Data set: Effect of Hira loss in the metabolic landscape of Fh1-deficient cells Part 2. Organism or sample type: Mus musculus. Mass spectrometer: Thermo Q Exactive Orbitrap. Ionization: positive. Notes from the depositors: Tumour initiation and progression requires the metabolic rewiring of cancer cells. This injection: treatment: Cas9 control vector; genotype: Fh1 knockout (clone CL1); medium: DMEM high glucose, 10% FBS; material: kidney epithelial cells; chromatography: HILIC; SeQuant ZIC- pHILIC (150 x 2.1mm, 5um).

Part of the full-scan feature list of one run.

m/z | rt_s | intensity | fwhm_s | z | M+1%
455.181 | 332 | 1.2e5 | 13 | - | -
486.281 | 332 | 1.2e5 | 39 | - | -
194.048 | 333 | 5.4e5 | 79 | - | -
477.163 | 333 | 1.8e5 | 15 | - | -
427.154 | 333 | 1.4e5 | 57 | - | -
111.067 | 334 | 2.7e5 | 68 | - | -
344.034 | 334 | 1.9e5 | 88 | - | -
98.984 | 336 | 5.5e5 | 13 | - | -
112.051 | 336 | 4.1e5 | 20 | - | -
182.048 | 336 | 3.7e5 | 28 | - | -
191.128 | 336 | 1.6e5 | 70 | - | -
127.050 | 336 | 1.3e5 | 26 | - | -
258.108 | 337 | 1.7e5 | 19 | - | -
99.055 | 338 | 1.7e5 | 64 | - | -
212.126 | 341 | 1.7e5 | 21 | - | -
253.180 | 341 | 1.3e5 | 45 | - | -
88.076 | 342 | 6.2e5 | 24 | - | -
148.097 | 343 | 1.3e6 | 26 | 1 | 9
212.180 | 344 | 1.6e5 | 14 | - | -
116.107 | 344 | 1.4e5 | 30 | - | -
212.106 | 346 | 4.1e5 | 43 | - | -
212.065 | 346 | 2.1e5 | 16 | - | -
118.073 | 346 | 1.8e5 | 6 | - | -
455.167 | 346 | 1.7e5 | 44 | - | -
114.091 | 347 | 1.2e6 | 14 | - | -
118.081 | 347 | 4.3e5 | 16 | - | -
422.184 | 348 | 2.4e5 | 41 | - | -
347.170 | 348 | 2.2e5 | 97 | - | -
505.221 | 349 | 2.1e5 | 36 | - | -
227.114 | 349 | 1.6e5 | 25 | - | -
198.112 | 349 | 1.3e5 | 14 | - | -
444.087 | 351 | 4.2e5 | 40 | 1 | 20
422.238 | 351 | 1.9e5 | 30 | - | -
203.139 | 351 | 1.9e5 | 23 | - | -
501.300 | 351 | 1.8e5 | 39 | - | -
261.144 | 351 | 1.6e5 | 40 | - | -
118.079 | 351 | 1.5e5 | 9 | - | -
158.117 | 351 | 1.3e5 | 37 | - | -
244.079 | 353 | 4.2e5 | 34 | - | -
464.249 | 353 | 3.3e5 | 39 | - | -
97.040 | 353 | 1.9e5 | 14 | - | -
246.095 | 353 | 1.3e5 | 9 | - | -
212.128 | 353 | 1.3e5 | 18 | - | -
118.099 | 354 | 2.5e5 | 11 | - | -
89.071 | 354 | 1.7e5 | 158 | - | -
118.091 | 356 | 7.9e5 | 28 | - | -
118.082 | 356 | 7.3e5 | 13 | - | -
88.076 | 356 | 4.9e5 | 12 | - | -
520.311 | 356 | 3.0e5 | 40 | - | -
118.072 | 356 | 2.7e5 | 9 | - | -
129.139 | 356 | 1.2e5 | 36 | - | -
377.195 | 357 | 3.4e5 | 14 | 1 | 16
118.079 | 357 | 1.9e5 | 35 | - | -
438.379 | 357 | 1.5e5 | 67 | - | -
288.225 | 357 | 1.3e5 | 10 | - | -
166.072 | 358 | 9.7e5 | 19 | - | -
500.297 | 358 | 6.7e5 | 39 | - | -
188.054 | 358 | 4.3e5 | 18 | - | -
119.083 | 358 | 4.2e5 | 13 | - | -
329.174 | 358 | 2.9e5 | 36 | - | -
224.113 | 358 | 2.3e5 | 15 | - | -
162.050 | 358 | 2.3e5 | 28 | - | -
270.148 | 358 | 2.2e5 | 20 | - | -
130.086 | 359 | 1.2e6 | 30 | 1 | 8
228.123 | 359 | 6.9e5 | 40 | 1 | 16
257.074 | 359 | 5.3e5 | 19 | - | -
430.255 | 359 | 2.6e5 | 31 | - | -
468.162 | 359 | 1.9e5 | 19 | - | -
144.102 | 359 | 1.6e5 | 11 | - | -
448.081 | 359 | 1.6e5 | 25 | - | -
212.012 | 359 | 1.2e5 | 54 | - | -
273.048 | 359 | 1.2e5 | 16 | - | -
159.113 | 361 | 1.4e6 | 26 | 1 | 9
79.021 | 361 | 1.2e6 | 50 | - | -
193.095 | 361 | 6.1e5 | 26 | - | -
96.081 | 361 | 3.8e5 | 25 | - | -
352.171 | 361 | 1.6e5 | 15 | - | -
373.138 | 361 | 1.5e5 | 14 | - | -
126.097 | 361 | 1.4e5 | 21 | - | -
114.091 | 362 | 1.3e6 | 16 | - | -
126.140 | 362 | 2.5e5 | 23 | - | -
218.113 | 362 | 1.5e5 | 20 | - | -
154.086 | 362 | 1.4e5 | 53 | - | -
357.202 | 362 | 1.4e5 | 29 | - | -
119.093 | 362 | 1.2e5 | 13 | - | -
118.082 | 363 | 8.6e5 | 21 | - | -
118.050 | 363 | 3.1e5 | 15 | - | -
103.125 | 363 | 1.7e5 | 20 | - | -
438.178 | 363 | 1.3e5 | 5 | - | -
126.132 | 364 | 3.6e5 | 16 | - | -
118.073 | 364 | 3.2e5 | 11 | - | -
118.121 | 364 | 3.1e5 | 23 | - | -
288.150 | 364 | 2.0e5 | 163 | - | -
126.121 | 364 | 1.4e5 | 15 | - | -
125.130 | 366 | 1.2e6 | 16 | - | -
167.163 | 366 | 8.0e5 | 28 | 1 | 20
98.984 | 366 | 5.3e5 | 11 | - | -
177.087 | 366 | 1.7e5 | 18 | - | -
209.069 | 366 | 1.6e5 | 23 | - | -
170.100 | 366 | 1.5e5 | 20 | - | -
